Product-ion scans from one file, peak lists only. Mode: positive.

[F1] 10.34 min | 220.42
ion 71.99: 4
ion 73.03: 2
ion 74.06: 6
ion 85.99: 19
ion 89.93: 14
ion 118.03: 4
ion 120.00: 2
ion 128.89: 3
ion 130.01: 5
ion 131.98: 13
ion 132.97: 5
ion 133.97: 6
ion 134.91: 4
ion 147.99: 5
ion 148.93: 6
ion 150.11: 2
ion 172.98: 36
ion 174.04: 21
ion 174.98: 29
ion 175.95: 7
ion 177.03: 3
ion 184.00: 4
ion 191.25: 2
ion 192.05: 3
ion 200.95: 86
ion 201.97: 100
ion 202.95: 36
ion 204.02: 3

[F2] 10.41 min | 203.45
ion 70.15: 3
ion 71.16: 3
ion 86.01: 93
ion 87.16: 3
ion 87.94: 4
ion 89.30: 2
ion 102.12: 2
ion 112.95: 5
ion 113.81: 4
ion 115.89: 10
ion 118.09: 2
ion 129.04: 22
ion 130.09: 4
ion 131.97: 63
ion 133.07: 7
ion 141.03: 2
ion 142.83: 12
ion 156.95: 44
ion 157.99: 13
ion 160.12: 3
ion 168.06: 3
ion 174.49: 2
ion 175.11: 5
ion 176.00: 4
ion 184.93: 100
ion 186.00: 40
ion 187.12: 18
ion 193.53: 3

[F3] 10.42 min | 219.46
ion 72.01: 5
ion 73.99: 4
ion 85.97: 14
ion 89.90: 7
ion 117.90: 2
ion 120.06: 2
ion 129.12: 5
ion 130.08: 3
ion 131.00: 1
ion 132.05: 7
ion 133.03: 1
ion 144.88: 1
ion 147.84: 4
ion 161.04: 2
ion 172.98: 25
ion 174.04: 3
ion 174.95: 1
ion 176.08: 1
ion 183.99: 1
ion 190.34: 2
ion 200.03: 9
ion 200.98: 100
ion 202.01: 17
ion 202.98: 4

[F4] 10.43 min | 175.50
ion 60.01: 38
ion 69.96: 1
ion 71.98: 5
ion 111.95: 2
ion 113.95: 3
ion 115.00: 1
ion 115.91: 34
ion 116.98: 2
ion 129.02: 3
ion 129.97: 24
ion 130.96: 2
ion 131.97: 2
ion 132.99: 1
ion 139.87: 2
ion 156.96: 100
ion 157.98: 74
ion 158.94: 15

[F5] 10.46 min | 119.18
ion 58.01: 12
ion 58.97: 9
ion 71.99: 100
ion 73.02: 35
ion 74.08: 11
ion 92.99: 2
ion 101.94: 8

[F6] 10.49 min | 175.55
ion 59.99: 36
ion 60.92: 1
ion 69.99: 2
ion 72.04: 5
ion 111.98: 3
ion 114.12: 2
ion 114.97: 2
ion 115.94: 30
ion 116.95: 1
ion 128.96: 4
ion 129.97: 26
ion 130.94: 2
ion 132.04: 1
ion 140.02: 1
ion 156.98: 100
ion 157.95: 70
ion 158.93: 15

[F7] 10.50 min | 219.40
ion 72.07: 6
ion 74.12: 3
ion 86.02: 12
ion 87.11: 1
ion 89.92: 7
ion 118.07: 1
ion 119.95: 2
ion 128.95: 11
ion 130.00: 2
ion 131.97: 5
ion 147.10: 2
ion 147.92: 6
ion 172.04: 1
ion 172.96: 23
ion 173.85: 3
ion 174.95: 3
ion 199.98: 17
ion 200.96: 100
ion 201.97: 12
ion 202.88: 2

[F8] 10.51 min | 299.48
ion 118.07: 13
ion 135.92: 63
ion 136.94: 34
ion 162.88: 10
ion 169.94: 11
ion 178.86: 7
ion 184.91: 7
ion 202.89: 8
ion 208.96: 14
ion 209.90: 7
ion 210.99: 20
ion 224.93: 10
ion 227.03: 10
ion 241.10: 8
ion 252.92: 19
ion 253.99: 21
ion 255.01: 13
ion 264.10: 7
ion 270.03: 7
ion 271.03: 37
ion 272.02: 8
ion 279.99: 16
ion 280.95: 100
ion 281.96: 48
ion 283.04: 14
ion 289.48: 10
ion 290.36: 20
ion 291.13: 8

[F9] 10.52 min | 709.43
ion 204.93: 9
ion 365.00: 100
ion 366.03: 93
ion 366.99: 29
ion 527.16: 2
ion 528.07: 5
ion 529.11: 6
ion 537.39: 3
ion 543.02: 4
ion 561.12: 2
ion 561.99: 3
ion 576.97: 3
ion 579.14: 2
ion 580.24: 2
ion 591.12: 3
ion 592.23: 2
ion 593.14: 3
ion 595.14: 2
ion 596.20: 2
ion 635.73: 2
ion 664.20: 2
ion 665.21: 3
ion 672.09: 2
ion 690.16: 16
ion 691.22: 20
ion 692.19: 15
ion 693.30: 4
ion 698.68: 2

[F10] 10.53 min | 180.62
ion 70.08: 5
ion 81.07: 3
ion 83.98: 3
ion 86.10: 6
ion 95.01: 5
ion 98.09: 3
ion 110.06: 5
ion 111.96: 15
ion 120.01: 2
ion 121.10: 5
ion 124.04: 5
ion 125.04: 14
ion 133.99: 11
ion 134.93: 8
ion 135.94: 31
ion 136.99: 7
ion 137.91: 15
ion 139.11: 4
ion 144.12: 2
ion 150.05: 11
ion 151.04: 3
ion 152.09: 13
ion 153.08: 19
ion 154.08: 4
ion 161.96: 100
ion 163.00: 29
ion 163.95: 5
ion 171.03: 5

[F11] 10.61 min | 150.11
ion 101.99: 1
ion 103.02: 2
ion 103.97: 27
ion 130.97: 12
ion 131.97: 3
ion 132.91: 100

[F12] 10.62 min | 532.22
ion 189.03: 43
ion 189.86: 34
ion 303.03: 10
ion 350.97: 23
ion 351.89: 52
ion 364.99: 12
ion 380.98: 21
ion 384.15: 16
ion 385.13: 25
ion 399.18: 13
ion 400.08: 16
ion 401.00: 20
ion 403.00: 13
ion 414.13: 11
ion 416.17: 15
ion 417.20: 11
ion 418.22: 12
ion 442.07: 11
ion 443.16: 10
ion 489.20: 12
ion 496.04: 14
ion 497.18: 11
ion 513.14: 75
ion 514.19: 100
ion 515.18: 52
ion 516.22: 12
ion 521.67: 13
ion 522.31: 19

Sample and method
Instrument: LTQ FT
Preparation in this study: Direct infusion of bacterial extracts or nanoDESI-MS/MS sampling from agar cultures on LTQ FT instrument.
Method: nanoDESI-MS/MS direct sampling
Run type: medium control
Medium: ISP2 agar
Dataset: Molecular networking as a dereplication strategy -Figure 4
MassIVE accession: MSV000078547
